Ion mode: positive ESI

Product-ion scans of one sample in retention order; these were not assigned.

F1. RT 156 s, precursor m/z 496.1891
496.1940;562
487.7279;242
479.2624;349
428.2922;223
371.1077;340
371.0095;223
353.1180;252
347.1467;223
315.1585;369
313.1425;543
304.0200;242
299.1024;213
298.1505;223
295.1244;427
291.1646;213
279.1320;999
267.1534;359
249.0724;281
225.0659;252
218.8634;271
212.0803;330
211.0762;466
205.0873;213
197.0977;281
192.0412;252
181.0652;301
163.0587;262
161.1965;310
159.0757;271
155.0900;223
153.1004;223
151.0378;398
145.0492;213
141.0583;223
129.0674;271
99.0417;330

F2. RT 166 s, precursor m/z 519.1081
519.1143;999
517.3182;62
501.0844;66
498.1855;72
493.0841;112
487.1682;72
471.2129;72
464.0708;69
459.2823;66
456.6645;81
441.1471;62
439.0948;72
418.1162;66
405.1541;100
377.1219;62
361.1631;109
359.1119;75
354.1891;100
351.0488;66
322.1336;69
319.1242;91
297.1494;72
287.0450;75
285.0559;78
281.1386;125
275.1224;66
267.1701;137
267.0881;59
237.1001;81
214.9783;72
196.0686;87
181.0495;81
147.0439;81
130.0670;59
113.0690;81
97.0287;59

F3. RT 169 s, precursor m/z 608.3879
608.3898;999
591.3457;526
591.2307;302
565.3828;302
563.2319;394
562.3430;486
552.1089;408
547.2137;342
546.2270;486
521.3630;315
493.1754;460
491.1518;315
452.0280;315
443.1747;342
397.2349;329
381.2081;355
364.1362;342
357.0982;342
349.1818;329
327.1327;368
323.1268;315
317.0582;302
309.1915;421
301.1146;408
282.1095;434
275.0211;329
263.1630;329
221.1440;500
209.1480;342
209.0627;315
188.0030;355
185.0429;302
181.1269;513
177.1088;710
131.0692;302
89.0602;579

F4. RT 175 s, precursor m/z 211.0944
193.1628;999
192.0691;428
188.9908;476
186.9708;452
183.0165;690
181.0921;666
175.1433;571
175.0776;809
169.0831;476
152.9540;476
147.0585;880
83.0486;642
79.0534;595
77.0038;476

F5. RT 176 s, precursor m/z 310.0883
310.0874;999
308.1548;445
308.1331;236
294.0713;182
291.1568;409
278.0838;182
277.0824;309
275.0632;272
274.0297;236
271.0136;236
267.1877;218
266.0771;200
265.0933;218
263.0801;218
254.9968;200
253.1056;281
248.1609;209
245.0635;309
245.0235;218
237.0934;182
217.1019;254
211.0770;191
209.0102;200
207.0300;227
193.0510;300
189.1725;191
187.0252;182
176.9969;191
173.0921;245
173.0578;191
160.9823;227
149.9520;209
117.0678;236
116.9539;327
101.0554;200
97.0264;173

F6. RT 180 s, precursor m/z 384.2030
384.2065;999
381.7014;87
369.1478;40
365.2029;41
365.1259;40
364.2347;49
364.1773;38
358.6911;44
357.1194;41
353.0362;40
340.8550;43
334.1252;33
326.1759;36
325.0976;36
297.0628;44
296.0745;43
268.1497;35
266.1494;36
263.1833;40
249.1633;40
247.1759;31
247.0725;84
240.1223;41
205.1319;77
188.1054;71
185.1338;43
183.1489;120
183.0910;49
177.0153;56
170.9932;53
167.1113;33
143.0755;49
125.0983;33
125.0630;44
123.0419;38
89.0582;40

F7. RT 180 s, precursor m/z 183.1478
183.1498;733
177.9810;63
172.0791;57
167.1086;51
161.0973;49
159.9712;40
158.9950;34
157.1389;99
156.1396;999
156.1127;53
149.0730;57
147.0812;53
141.9604;110
85.0624;163
84.9601;40

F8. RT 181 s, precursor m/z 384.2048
384.2054;999
382.2028;116
382.1707;47
357.1087;38
349.1169;38
341.1304;55
334.9186;38
324.1018;88
309.1848;50
291.1592;43
269.1071;66
263.0894;76
252.0643;52
234.0822;57
229.9222;52
223.0911;47
221.1547;38
211.1182;50
205.1323;57
197.1107;55
183.1502;97
177.0357;66
167.0709;52
161.0567;62
153.0527;43
145.0464;57

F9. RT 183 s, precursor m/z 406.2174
406.2174;999
404.7055;26
404.2088;61
403.7055;34
403.2383;50
388.1201;36
383.0109;28
378.0492;33
368.1061;39
351.2121;33
347.1488;32
341.0596;33
333.1049;51
324.1072;67
321.0428;27
315.0827;25
279.1272;32
270.1807;32
265.1671;26
260.0864;26
247.9483;31
245.0731;27
224.1257;31
215.0612;25
189.1020;34
187.0696;39
183.0207;27
177.1125;25
174.0755;38
151.0758;26
144.0785;37
99.0453;33
97.0502;33
89.0582;32

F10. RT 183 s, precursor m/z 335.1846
335.1852;999
333.1678;177
333.1327;65
333.1078;82
325.6620;69
325.1003;121
317.2088;72
317.1779;56
312.1009;69
309.2178;82
309.0963;62
301.1621;88
301.1269;56
295.1501;105
293.0804;56
291.2128;65
286.0017;62
282.1695;62
279.1554;79
246.0167;59
241.9520;52
231.0193;62
228.0087;92
221.0831;59
213.0887;118
195.9532;56
190.1329;56
188.0897;121
149.0564;108
133.0854;72
121.9824;72
113.1015;85

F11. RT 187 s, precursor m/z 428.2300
428.2277;999
426.2878;42
426.2216;77
425.7186;79
425.2241;51
417.2383;79
416.1228;42
408.1353;46
391.0881;70
384.0989;44
373.9697;37
373.0652;46
367.1993;46
357.2728;48
350.0949;37
342.1392;53
341.1555;37
325.1111;46
324.1467;37
306.1487;46
259.0593;44
257.0730;62
250.0788;70
247.0843;46
237.1266;42
237.0210;55
232.0683;187
226.1226;66
215.0356;68
188.9241;55
166.0932;48
155.0357;64
147.9403;62
127.0739;70
123.0400;37

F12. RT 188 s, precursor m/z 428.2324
428.2298;999
426.2558;94
426.2226;193
420.1255;52
417.2400;107
417.2043;102
406.9801;47
391.1909;58
374.0658;50
371.1718;50
371.1174;63
367.0078;72
356.9704;105
348.1169;94
346.8404;50
346.0927;58
327.1305;50
323.1155;47
276.1587;83
237.0279;52
232.0712;157
230.1907;58
221.0602;80
220.1352;58
218.0827;74
209.1341;58
181.0565;94
181.0166;72
179.0043;80
168.0511;72
166.0932;77
161.0942;58
153.0905;99
139.1205;88
129.0920;63
89.0599;118
